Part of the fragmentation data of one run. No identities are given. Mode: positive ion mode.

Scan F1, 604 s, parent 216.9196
90.979 | 100
134.069 | 30
203.102 | 18
80.949 | 17
175.102 | 17
128.050 | 15
148.934 | 15
148.978 | 14

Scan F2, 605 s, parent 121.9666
121.967 | 100
82.066 | 13
106.062 | 7

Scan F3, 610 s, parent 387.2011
387.196 | 100
385.292 | 28
216.921 | 21
385.216 | 20
82.945 | 16
318.999 | 12
184.977 | 11
318.974 | 10
169.036 | 9
321.249 | 9
148.009 | 9
340.201 | 8
385.249 | 8
218.925 | 8
90.982 | 7
190.021 | 7
321.053 | 7
167.148 | 6
123.039 | 6
255.119 | 6
286.981 | 6
317.115 | 6
324.318 | 6
87.980 | 6
242.848 | 6
208.977 | 5

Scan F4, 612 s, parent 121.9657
121.966 | 100
86.012 | 17
84.082 | 13
93.069 | 10
107.072 | 10

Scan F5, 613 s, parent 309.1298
309.132 | 100
90.978 | 23
174.935 | 11
191.022 | 9
172.977 | 8
307.123 | 8
158.968 | 7
174.994 | 6
191.069 | 6
242.087 | 6
107.964 | 6
307.185 | 6
307.228 | 6
240.965 | 6
182.895 | 5
251.192 | 5
242.992 | 5

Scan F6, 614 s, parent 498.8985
226.951 | 100
158.963 | 22
90.977 | 15
294.877 | 5
162.993 | 4
217.056 | 4
295.908 | 4
376.953 | 4
186.994 | 4
175.118 | 4
235.060 | 4
364.984 | 3
176.976 | 3
260.022 | 3
360.999 | 3
121.100 | 3
246.039 | 3
318.891 | 3
362.046 | 3
430.853 | 3

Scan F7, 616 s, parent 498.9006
226.953 | 100
158.964 | 41
362.928 | 22
496.334 | 19
90.978 | 15
497.327 | 12
385.986 | 10
483.343 | 9
497.257 | 8
159.006 | 7
358.861 | 7
495.796 | 7
294.945 | 7
188.923 | 7
351.936 | 7
227.208 | 7
272.990 | 6
357.170 | 6
184.886 | 6
496.293 | 6
430.932 | 6
457.069 | 6
162.991 | 6
235.967 | 6
428.188 | 6
460.995 | 6
170.971 | 5
263.089 | 5
441.334 | 5
148.014 | 5
170.029 | 5
216.920 | 5
381.026 | 5
455.318 | 5
457.267 | 5
189.015 | 5

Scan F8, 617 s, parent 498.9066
226.950 | 100
158.969 | 25
90.977 | 21
362.922 | 16
191.198 | 9
356.894 | 9
496.831 | 9
443.023 | 9
497.282 | 9
365.066 | 8
163.001 | 8
430.971 | 8
295.893 | 8
348.234 | 8
362.878 | 8
457.279 | 8
361.745 | 7
496.244 | 7
121.101 | 7
292.141 | 7
307.003 | 7
386.968 | 7
191.017 | 6
124.053 | 6
430.908 | 6
496.577 | 6
226.895 | 6
389.004 | 6
496.798 | 6
497.333 | 6
213.981 | 5
227.105 | 5
236.136 | 5
306.969 | 5
335.117 | 5
453.861 | 5

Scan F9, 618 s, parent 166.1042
124.086 | 100
125.075 | 8
138.068 | 5
83.063 | 4
125.963 | 4
123.076 | 4
148.089 | 4
109.072 | 3

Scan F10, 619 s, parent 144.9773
121.966 | 100
131.963 | 10
122.969 | 5
123.965 | 3

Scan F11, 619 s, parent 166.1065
124.087 | 100
125.078 | 16
148.089 | 15
84.048 | 14
149.088 | 11
135.106 | 6
122.074 | 6
83.057 | 5
125.042 | 5
81.042 | 5
123.087 | 4

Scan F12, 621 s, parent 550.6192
550.627 | 100
298.345 | 5
226.949 | 1
243.941 | 1
208.920 | 1
123.105 | 1
361.130 | 1
221.067 | 1
217.113 | 1
256.180 | 1
181.083 | 1
312.055 | 1
388.824 | 1
534.618 | 1
480.005 | 1
165.146 | 1
546.560 | 1
546.589 | 1
284.237 | 1
431.273 | 1
436.938 | 1
548.848 | 1
281.017 | 1
299.352 | 1
90.976 | 1
266.076 | 1
484.976 | 1
531.473 | 1
270.052 | 1
296.335 | 1
299.372 | 1
352.055 | 1
374.440 | 1
216.925 | 1
352.931 | 1
383.031 | 1

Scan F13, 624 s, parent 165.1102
124.087 | 100
165.113 | 27
148.086 | 18
107.062 | 13
84.047 | 12
147.090 | 10
125.071 | 9
106.067 | 8
119.074 | 7
149.083 | 7
136.099 | 7
83.061 | 5
146.097 | 4
124.914 | 4

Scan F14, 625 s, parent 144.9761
121.966 | 100
131.961 | 11

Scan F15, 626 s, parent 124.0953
83.060 | 100
84.056 | 42
119.975 | 33

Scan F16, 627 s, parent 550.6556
298.349 | 100
158.965 | 16
90.971 | 11
264.264 | 10
226.952 | 9
117.127 | 8
296.336 | 8
247.087 | 8
503.991 | 8
216.922 | 8
87.980 | 8
302.131 | 8
306.916 | 8
315.032 | 8
190.019 | 7
299.350 | 7
212.999 | 7
344.053 | 7
206.168 | 7
316.267 | 7
215.072 | 7
271.141 | 7
350.183 | 6
472.367 | 6
530.853 | 6
174.953 | 6
347.915 | 6
379.910 | 6
548.614 | 6
205.153 | 6
336.801 | 6
367.171 | 6
382.957 | 6
411.952 | 6
256.124 | 5
296.949 | 5

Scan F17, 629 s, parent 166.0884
124.088 | 100
125.088 | 28
148.088 | 17
84.046 | 14
123.067 | 7
139.086 | 7
164.094 | 5
123.089 | 4

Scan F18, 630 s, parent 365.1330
365.138 | 100
226.950 | 83
158.964 | 81
90.977 | 66
363.182 | 12
298.976 | 5
80.950 | 4
159.964 | 4
160.973 | 4
182.908 | 4
165.091 | 3
236.989 | 3
161.022 | 3
184.889 | 3
235.123 | 3
237.054 | 3
363.151 | 3
263.195 | 3
168.035 | 3
297.133 | 3
322.954 | 3
324.318 | 3
172.973 | 3
162.999 | 3
252.869 | 3
301.898 | 3
363.267 | 3
135.007 | 3
227.971 | 3

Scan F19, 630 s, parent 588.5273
226.948 | 100
263.957 | 85
303.960 | 59
450.988 | 58
235.966 | 56
494.897 | 56
352.890 | 54
420.883 | 52
368.959 | 48
585.547 | 48
547.021 | 45
382.004 | 44
454.973 | 44
460.823 | 42
451.242 | 41
80.950 | 39
288.974 | 39
423.276 | 39
453.185 | 38
586.403 | 38
82.945 | 37
243.954 | 37
466.933 | 37
505.339 | 35
213.983 | 34
520.303 | 34
384.009 | 32
386.968 | 32
436.941 | 32
284.906 | 31
479.211 | 31
232.929 | 30
292.291 | 30
295.089 | 30
317.933 | 30
475.917 | 30

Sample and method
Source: Homo sapiens
MS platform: impact
Extract: ethanol-water (9:1)
Method: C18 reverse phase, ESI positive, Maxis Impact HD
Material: feces
Clinical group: healthy
Time: day 2
Data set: Malawi Legume Study
Accession: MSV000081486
